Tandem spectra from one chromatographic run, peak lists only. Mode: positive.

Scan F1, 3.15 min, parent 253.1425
105.0348 | 27 / 123.0424 | 22 / 125.1287 | 18 / 213.1749 | 20 / 217.1835 | 17 / 222.0680 | 22 / 232.0424 | 28 / 233.1078 | 21 / 235.0964 | 18 / 237.2255 | 26 / 251.1238 | 100 / 251.1538 | 20 / 251.2364 | 23 / 253.1428 | 22

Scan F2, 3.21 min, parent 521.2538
121.0985 | 29 / 147.1154 | 29 / 157.0675 | 33 / 213.0413 | 28 / 214.9396 | 29 / 249.1555 | 28 / 251.1450 | 30 / 267.1668 | 27 / 430.1389 | 34 / 490.7345 | 32 / 503.5416 | 31 / 504.3950 | 28 / 519.1344 | 57 / 521.2585 | 100

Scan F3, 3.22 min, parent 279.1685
120.0798 | 77 / 133.0631 | 75 / 144.0966 | 54 / 159.0794 | 84 / 165.0871 | 71 / 173.8072 | 56 / 175.0215 | 54 / 177.0523 | 89 / 193.1164 | 54 / 195.1018 | 66 / 213.0384 | 75 / 240.0293 | 62 / 257.0684 | 100 / 258.0714 | 72

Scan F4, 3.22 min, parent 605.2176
182.0581 | 36 / 203.0516 | 43 / 205.1671 | 44 / 247.0832 | 38 / 249.0487 | 38 / 293.1344 | 48 / 295.1615 | 43 / 328.1764 | 37 / 335.1611 | 39 / 441.1349 | 48 / 553.3207 | 43 / 582.7479 | 46 / 603.1965 | 100 / 605.2233 | 76

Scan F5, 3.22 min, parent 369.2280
153.0919 | 20 / 159.0844 | 20 / 180.0709 | 25 / 254.1441 | 18 / 258.0874 | 20 / 267.1700 | 22 / 270.1747 | 23 / 285.0903 | 22 / 315.9575 | 23 / 355.0776 | 23 / 367.1157 | 22 / 367.1596 | 21 / 367.2094 | 30 / 369.2255 | 100

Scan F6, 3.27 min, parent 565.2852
141.1847 | 25 / 230.0549 | 24 / 267.1581 | 26 / 283.1513 | 26 / 307.1574 | 23 / 323.1357 | 23 / 324.1399 | 39 / 325.1871 | 26 / 328.1368 | 29 / 337.1025 | 41 / 343.1481 | 23 / 415.1353 | 23 / 498.9477 | 25 / 565.2868 | 100

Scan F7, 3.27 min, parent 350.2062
130.9867 | 30 / 133.0724 | 31 / 134.9895 | 30 / 168.0747 | 29 / 185.1245 | 34 / 260.1348 | 32 / 289.3507 | 34 / 295.1913 | 32 / 303.1244 | 34 / 305.1480 | 32 / 310.0898 | 36 / 311.1048 | 72 / 320.1020 | 100 / 321.0905 | 34

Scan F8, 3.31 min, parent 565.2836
163.1111 | 13 / 207.0015 | 11 / 337.1133 | 13 / 341.1341 | 11 / 355.1600 | 11 / 365.0744 | 19 / 468.1525 | 11 / 470.2693 | 15 / 488.9460 | 15 / 489.2585 | 12 / 562.0961 | 12 / 563.1388 | 40 / 563.2138 | 12 / 565.2813 | 100

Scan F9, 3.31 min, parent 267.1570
116.0597 | 15 / 149.1065 | 15 / 155.0535 | 17 / 157.0649 | 15 / 160.0498 | 15 / 167.0723 | 20 / 170.0829 | 18 / 171.0796 | 25 / 177.0893 | 15 / 219.1031 | 14 / 249.1105 | 60 / 250.1262 | 34 / 265.1422 | 52 / 267.1534 | 100

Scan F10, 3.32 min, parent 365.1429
103.0533 | 69 / 132.9598 | 74 / 137.0804 | 79 / 221.0815 | 80 / 243.8837 | 75 / 290.0958 | 80 / 296.1305 | 72 / 313.1405 | 82 / 330.0647 | 74 / 341.6526 | 75 / 345.7854 | 64 / 347.1859 | 100 / 362.9858 | 80 / 363.1771 | 95

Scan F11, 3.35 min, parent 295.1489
133.0654 | 38 / 150.0486 | 27 / 164.0657 | 27 / 165.1714 | 30 / 210.1288 | 27 / 221.1229 | 32 / 225.0469 | 33 / 237.1057 | 32 / 239.2281 | 28 / 249.1021 | 32 / 275.2000 | 41 / 277.1879 | 39 / 293.0961 | 35 / 293.1393 | 100

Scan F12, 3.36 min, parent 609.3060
205.8806 | 15 / 225.0112 | 15 / 254.1410 | 14 / 275.1407 | 14 / 277.1549 | 18 / 289.1307 | 13 / 299.0801 | 14 / 307.1190 | 16 / 365.1366 | 22 / 482.1703 | 14 / 521.1926 | 17 / 528.1999 | 13 / 563.1587 | 14 / 609.3077 | 100

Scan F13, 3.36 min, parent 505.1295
135.1653 | 29 / 191.1418 | 24 / 192.1165 | 29 / 208.8786 | 27 / 209.1549 | 27 / 214.1671 | 29 / 221.0993 | 27 / 283.1413 | 26 / 325.1620 | 23 / 360.0305 | 24 / 414.1423 | 24 / 459.2723 | 26 / 489.1927 | 28 / 505.1244 | 100

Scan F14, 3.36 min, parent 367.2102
193.0805 | 8 / 197.1869 | 9 / 211.1110 | 8 / 218.1233 | 8 / 256.8739 | 10 / 266.9913 | 9 / 267.1170 | 8 / 284.1469 | 8 / 307.1165 | 8 / 310.0840 | 11 / 319.8719 | 9 / 320.1069 | 8 / 365.1356 | 100 / 367.2099 | 35

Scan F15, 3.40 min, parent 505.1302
151.0719 | 10 / 181.0633 | 10 / 191.1406 | 13 / 211.1602 | 10 / 248.0918 | 10 / 250.1242 | 10 / 285.1261 | 16 / 303.0829 | 11 / 342.1534 | 12 / 360.2383 | 12 / 371.2039 | 20 / 416.3122 | 10 / 503.2588 | 15 / 505.1315 | 100

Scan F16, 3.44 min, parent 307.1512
94.0400 | 27 / 109.0646 | 28 / 150.1338 | 30 / 166.0909 | 34 / 169.9971 | 37 / 181.0443 | 31 / 184.8589 | 30 / 185.1296 | 28 / 201.0089 | 33 / 211.0211 | 27 / 242.0809 | 39 / 277.0883 | 32 / 305.1406 | 86 / 307.1517 | 100

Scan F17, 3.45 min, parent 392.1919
113.0054 | 31 / 119.0507 | 32 / 160.9905 | 33 / 163.0766 | 30 / 184.8728 | 32 / 187.1448 | 33 / 260.1283 | 30 / 260.1509 | 69 / 281.1989 | 33 / 283.8350 | 32 / 310.0981 | 41 / 314.1065 | 38 / 368.6735 | 30 / 392.1930 | 100

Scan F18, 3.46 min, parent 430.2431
99.0402 | 28 / 137.0625 | 26 / 142.0683 | 24 / 149.1358 | 24 / 210.1203 | 22 / 216.1203 | 65 / 228.1630 | 23 / 233.0017 | 25 / 237.1488 | 22 / 387.1749 | 27 / 392.6654 | 31 / 415.1597 | 25 / 428.2339 | 24 / 430.2440 | 100

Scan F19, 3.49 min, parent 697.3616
109.1063 | 13 / 236.9956 | 11 / 267.1656 | 11 / 321.1406 | 12 / 325.1980 | 12 / 355.2092 | 12 / 366.1519 | 14 / 369.2175 | 12 / 405.1834 | 12 / 443.7351 | 15 / 490.6512 | 11 / 636.7532 | 20 / 683.3812 | 18 / 697.3673 | 100

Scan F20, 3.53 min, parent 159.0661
98.9708 | 40 / 99.0441 | 36 / 113.9573 | 30 / 139.9670 | 24 / 140.9459 | 27 / 159.0633 | 100

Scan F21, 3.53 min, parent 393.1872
166.0808 | 16 / 167.0724 | 15 / 181.0444 | 16 / 181.0846 | 19 / 196.0705 | 16 / 228.0186 | 18 / 264.1370 | 16 / 315.6993 | 15 / 329.1867 | 20 / 343.2144 | 22 / 349.1692 | 16 / 351.1767 | 15 / 368.1538 | 15 / 393.1910 | 100

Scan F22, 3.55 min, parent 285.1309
103.0716 | 7 / 127.0755 | 7 / 151.1429 | 7 / 161.1294 | 7 / 173.0785 | 7 / 192.1082 | 7 / 200.0902 | 10 / 229.1893 | 8 / 231.1369 | 7 / 254.1219 | 9 / 267.1717 | 7 / 283.1514 | 10 / 283.2853 | 8 / 285.1319 | 100

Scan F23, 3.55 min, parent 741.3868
229.1320 | 18 / 261.1083 | 14 / 267.1636 | 14 / 301.0660 | 15 / 349.1618 | 16 / 409.2759 | 14 / 411.2069 | 14 / 433.2240 | 18 / 439.1933 | 15 / 592.0144 | 13 / 674.1921 | 15 / 739.0287 | 19 / 739.3425 | 15 / 741.3913 | 100

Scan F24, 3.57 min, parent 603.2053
110.9811 | 5 / 184.0319 | 5 / 235.1116 | 6 / 253.9981 | 5 / 266.1624 | 5 / 307.1534 | 8 / 313.1052 | 5 / 343.1294 | 6 / 438.1342 | 5 / 470.7657 | 5 / 519.1681 | 6 / 520.2067 | 5 / 600.6850 | 10 / 603.2037 | 100

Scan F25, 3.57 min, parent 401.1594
167.0672 | 40 / 173.0662 | 73 / 202.0657 | 34 / 202.1082 | 33 / 210.1316 | 31 / 217.0830 | 55 / 219.0854 | 33 / 234.0264 | 29 / 269.0798 | 30 / 297.1314 | 35 / 331.1140 | 44 / 383.1526 | 61 / 393.2134 | 30 / 401.1608 | 100

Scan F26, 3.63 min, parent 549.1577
127.1115 | 37 / 153.0600 | 33 / 184.0726 | 33 / 214.1032 | 31 / 309.1631 | 56 / 317.1405 | 29 / 360.3367 | 37 / 365.1403 | 29 / 499.9887 | 32 / 511.2443 | 31 / 532.3067 | 38 / 534.9136 | 41 / 547.2206 | 40 / 549.1548 | 100

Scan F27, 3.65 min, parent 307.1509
88.1183 | 13 / 122.9718 | 13 / 161.0965 | 11 / 183.0963 | 11 / 211.0994 | 13 / 223.0717 | 17 / 249.1084 | 10 / 251.1230 | 17 / 254.1124 | 20 / 266.1463 | 11 / 291.1546 | 12 / 292.1131 | 13 / 305.1379 | 11 / 307.1475 | 100

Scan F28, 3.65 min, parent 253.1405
109.1063 | 34 / 115.0755 | 33 / 123.0800 | 29 / 139.1089 | 24 / 164.0734 | 24 / 190.8770 | 24 / 193.1275 | 34 / 203.0601 | 39 / 213.0210 | 26 / 213.9167 | 26 / 237.2192 | 35 / 245.0694 | 54 / 251.1671 | 67 / 253.1394 | 100

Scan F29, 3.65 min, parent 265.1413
108.0651 | 11 / 112.0299 | 11 / 121.1029 | 13 / 128.0623 | 10 / 141.0736 | 10 / 146.0648 | 11 / 190.0667 | 11 / 205.0475 | 11 / 207.2622 | 12 / 209.1216 | 19 / 217.0839 | 10 / 241.1747 | 11 / 263.1247 | 20 / 265.1399 | 100

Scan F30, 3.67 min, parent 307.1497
130.0792 | 15 / 135.0818 | 8 / 163.1466 | 8 / 193.0084 | 8 / 204.2387 | 7 / 218.8320 | 9 / 252.1741 | 11 / 268.7794 | 10 / 284.1768 | 11 / 289.1371 | 11 / 290.0956 | 10 / 295.1824 | 9 / 305.1373 | 9 / 307.1486 | 100

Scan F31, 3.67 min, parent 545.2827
277.1347 | 54 / 297.0695 | 54 / 305.1372 | 49 / 329.1756 | 78 / 371.2149 | 52 / 404.7341 | 55 / 408.0443 | 48 / 463.6842 | 52 / 470.2777 | 49 / 510.0111 | 59 / 534.7746 | 51 / 534.8134 | 100 / 537.5121 | 61 / 542.2791 | 97

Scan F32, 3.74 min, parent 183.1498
97.9694 | 12 / 98.9905 | 16 / 141.9588 | 32 / 143.9603 | 20 / 144.0487 | 19 / 145.1065 | 13 / 155.0460 | 14 / 156.1384 | 100 / 157.1454 | 29 / 158.1493 | 15 / 167.1108 | 15 / 170.0569 | 14 / 181.0462 | 61 / 183.1534 | 93

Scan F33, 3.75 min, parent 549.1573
178.1158 | 8 / 337.1030 | 24 / 337.1607 | 9 / 338.1061 | 12 / 338.1770 | 8 / 350.1850 | 9 / 370.1650 | 8 / 377.1788 | 9 / 455.0248 | 11 / 469.1778 | 10 / 517.9890 | 11 / 547.3020 | 8 / 547.6244 | 10 / 549.1569 | 100

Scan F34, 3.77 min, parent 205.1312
89.0793 | 3 / 124.0069 | 3 / 124.9863 | 3 / 130.8636 | 3 / 144.1587 | 3 / 151.8974 | 3 / 178.1190 | 16 / 179.1278 | 3 / 181.9829 | 3 / 183.1959 | 3 / 189.1540 | 3 / 189.9542 | 3 / 198.9151 | 3 / 205.1312 | 100

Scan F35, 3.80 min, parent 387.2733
119.0527 | 16 / 178.1233 | 40 / 179.0706 | 13 / 183.1526 | 17 / 190.9208 | 12 / 194.2408 | 17 / 204.9304 | 13 / 205.1303 | 100 / 206.1352 | 38 / 207.1388 | 16 / 231.1155 | 13 / 233.0773 | 13 / 238.1886 | 15 / 301.0657 | 16

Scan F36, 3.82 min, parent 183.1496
87.9762 | 7 / 93.9281 | 6 / 97.9694 | 8 / 103.0775 | 6 / 118.9745 | 6 / 130.0860 | 7 / 154.1180 | 6 / 156.1384 | 100 / 157.1197 | 6 / 157.1433 | 13 / 158.1393 | 6 / 167.1117 | 8 / 171.0706 | 6 / 183.1485 | 67

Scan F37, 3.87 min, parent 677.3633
99.0481 | 11 / 211.0764 | 10 / 273.0714 | 14 / 351.1708 | 10 / 353.2238 | 10 / 365.1404 | 17 / 367.2114 | 10 / 489.1181 | 11 / 539.3372 | 11 / 589.6877 | 10 / 599.7252 | 10 / 632.5113 | 13 / 674.8729 | 22 / 677.3632 | 100

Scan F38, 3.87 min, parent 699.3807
83.9884 | 20 / 104.0032 | 17 / 337.1027 | 28 / 337.1831 | 17 / 343.1040 | 26 / 351.2157 | 17 / 415.7521 | 17 / 534.2371 | 20 / 642.6429 | 17 / 696.5609 | 20 / 696.8807 | 28 / 696.8990 | 36 / 697.3313 | 20 / 699.3779 | 100

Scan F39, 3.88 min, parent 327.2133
125.0910 | 47 / 135.0775 | 46 / 143.1021 | 45 / 147.1156 | 45 / 175.1191 | 59 / 179.0709 | 47 / 252.9178 | 46 / 267.1685 | 60 / 267.1996 | 54 / 285.2718 | 100 / 298.1087 | 46 / 299.2834 | 58 / 311.1904 | 53 / 325.1648 | 56

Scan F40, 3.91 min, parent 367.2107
215.0678 | 20 / 226.1318 | 26 / 237.1146 | 18 / 246.1702 | 18 / 246.9890 | 18 / 251.1286 | 32 / 253.1706 | 19 / 254.1057 | 18 / 297.6941 | 23 / 309.1704 | 18 / 331.1849 | 19 / 365.1370 | 100 / 365.1943 | 29 / 367.2058 | 96

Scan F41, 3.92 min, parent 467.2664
179.0040 | 46 / 183.1014 | 37 / 185.9212 | 39 / 235.7864 | 40 / 251.1195 | 39 / 264.0978 | 43 / 267.1730 | 37 / 305.1510 | 43 / 315.1368 | 42 / 379.2184 | 45 / 409.1706 | 43 / 447.2293 | 40 / 465.2478 | 100 / 467.2628 | 61

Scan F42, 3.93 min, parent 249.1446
135.0554 | 13 / 158.1118 | 12 / 164.9208 | 11 / 175.0727 | 11 / 179.0094 | 10 / 189.0910 | 10 / 204.1875 | 11 / 207.0071 | 11 / 226.0452 | 11 / 228.0756 | 11 / 236.1167 | 15 / 247.0643 | 13 / 247.1351 | 23 / 249.1442 | 100

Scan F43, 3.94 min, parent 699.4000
154.1254 | 41 / 157.0649 | 40 / 181.0514 | 62 / 331.1503 | 43 / 343.0999 | 66 / 417.1365 | 43 / 444.4727 | 41 / 471.1458 | 41 / 513.1715 | 42 / 569.1204 | 41 / 696.8489 | 45 / 697.2496 | 55 / 697.4067 | 48 / 699.3972 | 100

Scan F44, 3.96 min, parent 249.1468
116.1520 | 41 / 135.0496 | 35 / 158.1870 | 38 / 176.9888 | 25 / 189.0966 | 35 / 202.0913 | 22 / 215.2462 | 5 / 220.0883 | 27 / 227.9646 | 45 / 229.1380 | 37 / 232.0819 | 34 / 247.1311 | 40 / 249.1444 | 100

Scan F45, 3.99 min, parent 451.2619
159.0468 | 69 / 188.1017 | 78 / 211.1341 | 73 / 225.1067 | 78 / 249.1445 | 63 / 279.1266 | 63 / 316.1487 | 69 / 349.1544 | 91 / 393.2413 | 70 / 426.2347 | 70 / 431.2072 | 64 / 433.2403 | 64 / 435.1857 | 64 / 449.2387 | 100

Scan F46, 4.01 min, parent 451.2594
167.0775 | 26 / 167.1006 | 28 / 175.8889 | 41 / 201.7971 | 28 / 225.1186 | 35 / 235.0995 | 31 / 296.3053 | 28 / 299.1798 | 27 / 314.1028 | 38 / 352.1806 | 31 / 365.1484 | 34 / 377.2756 | 30 / 430.2091 | 30 / 451.2611 | 100

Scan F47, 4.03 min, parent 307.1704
107.0464 | 72 / 123.0800 | 76 / 128.8473 | 87 / 131.0845 | 85 / 174.0947 | 76 / 186.0978 | 73 / 206.0690 | 96 / 209.0972 | 85 / 228.1358 | 76 / 252.0952 | 97 / 260.1185 | 75 / 273.0744 | 85 / 305.1361 | 100 / 305.1743 | 82

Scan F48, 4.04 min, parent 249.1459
89.0380 | 25 / 110.9727 | 22 / 137.0880 | 17 / 166.1090 | 24 / 206.1290 | 22 / 210.0393 | 21 / 213.0790 | 18 / 216.0235 | 27 / 227.1058 | 16 / 232.7888 | 21 / 232.9954 | 20 / 243.8121 | 20 / 247.1238 | 10 / 249.1438 | 100

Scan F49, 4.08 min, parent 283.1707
107.0519 | 100 / 125.0976 | 39 / 139.0690 | 38 / 139.1065 | 37 / 153.0747 | 33 / 157.0725 | 33 / 163.0375 | 39 / 179.0735 | 37 / 212.0838 | 35 / 248.1356 | 32 / 251.0978 | 49 / 263.1449 | 33 / 281.1281 | 40 / 281.1492 | 39

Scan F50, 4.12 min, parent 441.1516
85.0607 | 10 / 150.0633 | 9 / 199.8680 | 10 / 204.0683 | 11 / 249.9512 | 10 / 263.1417 | 10 / 283.0811 | 10 / 305.9308 | 11 / 307.0947 | 10 / 388.2096 | 10 / 408.6723 | 11 / 410.1180 | 10 / 439.2220 | 17 / 441.1495 | 100

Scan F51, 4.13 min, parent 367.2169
145.1019 | 6 / 193.1220 | 8 / 235.1638 | 7 / 253.1458 | 7 / 267.1540 | 7 / 303.1556 | 6 / 307.2029 | 7 / 317.1865 | 7 / 324.9180 | 7 / 347.0898 | 6 / 347.1774 | 8 / 348.1028 | 6 / 365.1385 | 100 / 365.1884 | 13

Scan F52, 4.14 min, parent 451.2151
144.0943 | 36 / 155.1032 | 29 / 165.0897 | 29 / 185.1218 | 28 / 200.0396 | 28 / 211.0012 | 30 / 225.0740 | 32 / 225.1008 | 28 / 267.1670 | 33 / 273.1569 | 28 / 351.2006 | 30 / 366.1784 | 30 / 406.1775 | 30 / 449.2490 | 100

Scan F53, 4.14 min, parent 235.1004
103.9505 | 45 / 128.0512 | 24 / 163.7932 | 35 / 190.0503 | 27 / 193.1157 | 35 / 195.0825 | 29 / 196.1124 | 30 / 205.0932 | 27 / 208.1286 | 36 / 211.9766 | 27 / 219.0915 | 28 / 222.9203 | 32 / 233.0780 | 100 / 233.1129 | 49

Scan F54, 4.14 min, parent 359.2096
103.0534 | 56 / 105.0349 | 56 / 151.0353 | 47 / 153.0477 | 53 / 155.0387 | 49 / 163.0731 | 47 / 183.0317 | 51 / 207.0704 | 56 / 224.0778 | 53 / 307.1924 | 49 / 323.2161 | 67 / 328.1117 | 48 / 357.1700 | 55 / 359.2059 | 100

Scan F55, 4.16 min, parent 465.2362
107.0502 | 81 / 129.8591 | 83 / 142.0799 | 86 / 150.0582 | 73 / 173.0601 | 72 / 209.0769 | 80 / 214.9190 | 73 / 269.0992 | 80 / 315.1581 | 72 / 350.1737 | 75 / 358.1405 | 80 / 371.6714 | 87 / 463.2332 | 100 / 465.2404 | 81

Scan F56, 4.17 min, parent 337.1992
111.0817 | 17 / 143.1090 | 19 / 151.0913 | 19 / 179.8332 | 16 / 207.0959 | 22 / 235.0230 | 18 / 298.8836 | 18 / 321.1864 | 34 / 325.6606 | 18 / 335.1499 | 18 / 335.1790 | 84 / 335.2209 | 31 / 335.2738 | 18 / 337.1989 | 100

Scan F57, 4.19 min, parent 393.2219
97.0986 | 22 / 119.0505 | 21 / 122.0729 | 20 / 142.0538 | 23 / 175.8518 | 21 / 262.1092 | 23 / 306.0000 | 24 / 332.0853 | 22 / 335.1754 | 30 / 364.1697 | 28 / 391.0809 | 24 / 391.1736 | 35 / 391.2010 | 45 / 393.2259 | 100

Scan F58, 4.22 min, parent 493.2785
167.0673 | 33 / 168.1134 | 32 / 223.0035 | 28 / 232.1427 | 36 / 233.1445 | 27 / 271.1606 | 32 / 287.1880 | 34 / 297.3171 | 30 / 357.1098 | 27 / 400.1311 | 28 / 473.1877 | 48 / 475.1554 | 28 / 491.2531 | 100 / 493.2780 | 69

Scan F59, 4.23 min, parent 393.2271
125.0977 | 38 / 167.0982 | 28 / 172.1163 | 31 / 227.0730 | 38 / 227.1330 | 31 / 235.1210 | 34 / 265.0695 | 30 / 333.1695 | 29 / 371.1963 | 42 / 376.2685 | 35 / 377.2411 | 30 / 382.7349 | 34 / 391.1691 | 65 / 391.2085 | 100

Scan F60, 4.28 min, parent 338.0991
155.1825 | 58 / 186.1333 | 43 / 201.1616 | 44 / 205.0875 | 53 / 205.1245 | 45 / 220.1357 | 65 / 224.1254 | 48 / 237.1795 | 43 / 263.0158 | 46 / 267.0824 | 39 / 267.1442 | 55 / 319.2778 | 41 / 322.1435 | 56 / 336.1896 | 100

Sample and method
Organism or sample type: Homo sapiens
Acquired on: maXis
Sample: method: electrospray ionization (positive), C18 reverse phase, maXis Impact; material: skin swab; clinical group: healthy; extract: ethanol-water (1:1)
Title: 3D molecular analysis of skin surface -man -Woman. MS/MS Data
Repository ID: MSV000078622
